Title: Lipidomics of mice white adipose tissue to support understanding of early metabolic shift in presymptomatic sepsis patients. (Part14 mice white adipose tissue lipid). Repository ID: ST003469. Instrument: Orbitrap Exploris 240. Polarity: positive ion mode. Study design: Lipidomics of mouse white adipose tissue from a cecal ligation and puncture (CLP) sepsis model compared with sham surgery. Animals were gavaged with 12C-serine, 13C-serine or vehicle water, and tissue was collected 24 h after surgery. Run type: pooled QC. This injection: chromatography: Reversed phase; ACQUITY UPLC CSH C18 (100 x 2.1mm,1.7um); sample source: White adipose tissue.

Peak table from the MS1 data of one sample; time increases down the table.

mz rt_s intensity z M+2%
732.243 325 7.3e5 - -
716.285 325 7.2e5 - -
308.026 325 7.0e5 - -
360.362 325 6.2e5 - -
940.229 326 5.7e6 1 -
691.172 326 3.4e6 1 60
203.086 326 3.1e6 - -
943.226 326 2.5e6 - -
684.256 326 1.9e6 - -
610.183 326 1.6e6 1 -
910.271 326 1.5e6 1 57
934.129 326 1.4e6 - -
519.138 326 1.2e6 - -
807.265 326 1.1e6 1 -
820.281 326 9.8e5 - -
731.245 326 9.4e5 - -
676.197 326 8.7e5 - -
430.088 326 8.1e5 - -
555.176 326 8.0e5 - -
856.209 326 7.7e5 - -
799.160 326 6.5e5 - -
712.291 327 7.7e6 1 44
671.167 327 7.2e6 - -
445.120 327 5.7e6 1 26
671.182 327 5.4e6 - -
672.179 327 5.0e6 1 -
299.062 327 3.3e6 1 -
578.127 327 2.8e6 1 -
268.978 327 2.2e6 - -
697.255 327 1.8e6 - -
285.010 327 1.8e6 - -
429.089 327 1.2e6 - -
721.254 327 1.2e6 - -
675.200 327 1.1e6 - -
696.255 327 1.1e6 - -
415.037 327 1.0e6 - -
373.081 327 9.1e5 - -
225.043 327 9.1e5 - -
918.149 327 8.8e5 1 -
240.096 327 8.5e5 - -
371.101 327 7.4e6 1 21
968.260 327 6.7e6 - -
672.165 327 5.7e6 - -
577.126 327 4.1e6 - -
954.242 327 2.1e6 1 -
685.259 327 1.7e6 1 -
711.268 327 1.4e6 - -
359.028 327 1.3e6 - -
655.220 327 1.1e6 1 -
913.141 327 9.8e5 - -
611.363 327 8.9e5 - -
227.453 327 8.5e5 - -
969.260 328 7.7e6 1 41
832.295 328 4.6e6 1 43
726.305 328 3.8e6 1 52
805.266 328 2.7e6 - -
806.263 328 2.5e6 - -
684.454 328 2.0e6 1 -
933.127 328 1.6e6 - -
944.227 328 1.4e6 - -
957.244 328 1.3e6 - -
935.128 328 1.2e6 1 -
281.052 328 1.0e6 - -
239.095 328 7.7e5 - -
704.523 329 2.1e6 1 -
745.261 329 1.6e6 - -
798.163 329 9.3e5 - -
706.482 329 7.1e5 - -
797.162 329 1.1e6 - -
837.621 329 7.6e5 - -
675.163 329 7.6e5 - -
1000.267 330 2.1e6 1 98
758.277 330 7.7e5 - -
688.527 330 7.2e5 - -
744.260 331 2.7e6 - -
746.260 331 1.2e6 1 -
732.244 332 6.4e5 - -
781.556 332 6.4e5 - -
972.164 333 3.8e6 1 88
701.559 333 6.2e5 1 -
1028.226 334 1.7e6 1 91
1000.195 334 1.1e6 1 78
741.195 335 4.5e6 - -
742.196 335 3.6e6 1 36
517.902 335 2.4e6 2 -
807.224 335 2.2e6 1 17
727.143 335 1.6e6 - -
728.143 335 1.2e6 1 -
788.197 335 1.2e6 1 -
804.227 335 7.9e6 1 62
745.154 335 6.8e6 1 62
767.135 335 6.7e6 1 62
783.110 335 6.1e6 1 67
876.560 335 3.5e6 1 14
754.538 335 2.6e6 1 15
859.533 335 8.5e5 1 19
897.167 336 1.1e6 1 -
896.166 336 9.7e5 - -
712.526 339 6.3e5 - -
788.269 340 7.5e6 1 57
926.252 340 4.6e6 1 75
694.481 340 4.3e6 1 13
759.204 340 1.1e6 1 -
900.800 340 1.0e6 1 -
898.786 340 9.9e5 1 -
874.785 340 7.7e5 1 -
670.505 340 7.0e5 1 -
872.770 340 6.9e5 1 -
730.538 341 8.5e6 1 13
954.243 342 5.4e6 1 76
877.160 342 4.3e6 1 66
917.151 342 2.9e6 1 87
933.127 342 3.5e6 1 74
672.165 342 1.5e6 1 50
938.212 342 8.5e5 - -
1000.267 343 1.6e6 1 99
640.232 343 1.0e6 1 43
830.569 344 4.2e6 - -
902.575 344 2.6e6 1 21
698.500 344 1.8e6 1 -
754.563 345 2.3e6 1 17
726.531 345 8.4e5 - -
831.573 346 2.2e6 1 -
804.265 346 3.6e6 - -
299.062 346 1.9e6 1 14
671.157 346 1.7e6 - -
356.070 346 9.8e5 - -
707.112 346 9.6e5 - -
712.199 346 9.2e5 1 -
792.210 346 8.8e5 - -
202.078 347 6.0e6 1 -
728.231 347 2.2e6 1 -
687.245 347 2.1e6 - -
819.283 347 1.3e6 - -
203.086 347 1.2e6 - -
742.537 347 8.7e5 1 -
689.259 347 8.6e5 - -
225.043 347 8.3e5 - -
780.553 348 8.0e6 1 19
554.442 348 2.2e6 1 12
878.252 348 2.1e6 1 69
822.147 348 1.8e6 1 68
744.196 348 9.0e5 - -
864.231 348 7.1e6 1 76
801.162 348 4.8e6 - -
802.163 348 4.2e6 1 35
762.543 348 3.7e6 1 16
669.156 348 2.7e6 - -
857.129 348 2.1e6 1 67
986.216 348 9.8e5 1 85
842.152 348 9.1e5 1 42
841.153 348 8.2e5 - -
862.215 348 6.2e5 1 -
670.157 350 1.6e6 - -
700.197 350 7.8e5 1 -
877.160 351 2.8e6 1 78
910.219 351 2.3e6 1 -
939.211 351 1.8e6 - -
938.210 351 1.7e6 - -
927.204 351 9.2e5 - -
708.555 351 6.6e5 - -
954.244 352 7.3e6 1 85
933.127 352 3.9e6 1 80
918.148 352 2.6e6 - -
919.149 353 2.6e6 1 31
917.149 353 2.5e6 - -
850.252 353 1.5e6 - -
788.269 353 3.7e6 1 63
851.254 353 1.6e6 1 -
689.561 353 1.5e6 1 -
647.144 354 2.4e6 1 52
668.263 354 2.2e6 1 -
519.139 354 1.8e6 1 29
627.270 354 1.4e6 1 -
682.482 354 1.0e6 1 -
429.089 354 9.4e5 1 28
631.172 354 6.3e5 1 46
627.303 354 6.1e5 - -
445.120 355 6.0e6 1 26
640.232 355 1.1e6 1 33
653.230 355 7.2e5 - -
747.260 355 6.5e5 - -
355.070 355 3.7e6 1 17
832.294 355 3.2e6 1 57
627.148 355 1.5e6 - -
627.161 355 1.2e6 - -
628.145 355 1.1e6 - -
820.282 355 1.0e6 - -
225.043 355 9.2e5 - -
517.901 355 6.5e5 2 -
798.165 355 6.5e5 1 -
781.187 356 6.7e5 - -
742.196 357 1.4e6 - -
743.194 357 1.3e6 - -
542.515 357 1.1e6 1 -
519.438 358 4.1e6 1 7
479.446 358 3.7e6 1 8
570.546 358 1.2e6 1 -
792.553 359 1.1e6 1 17
818.242 360 4.3e6 1 62
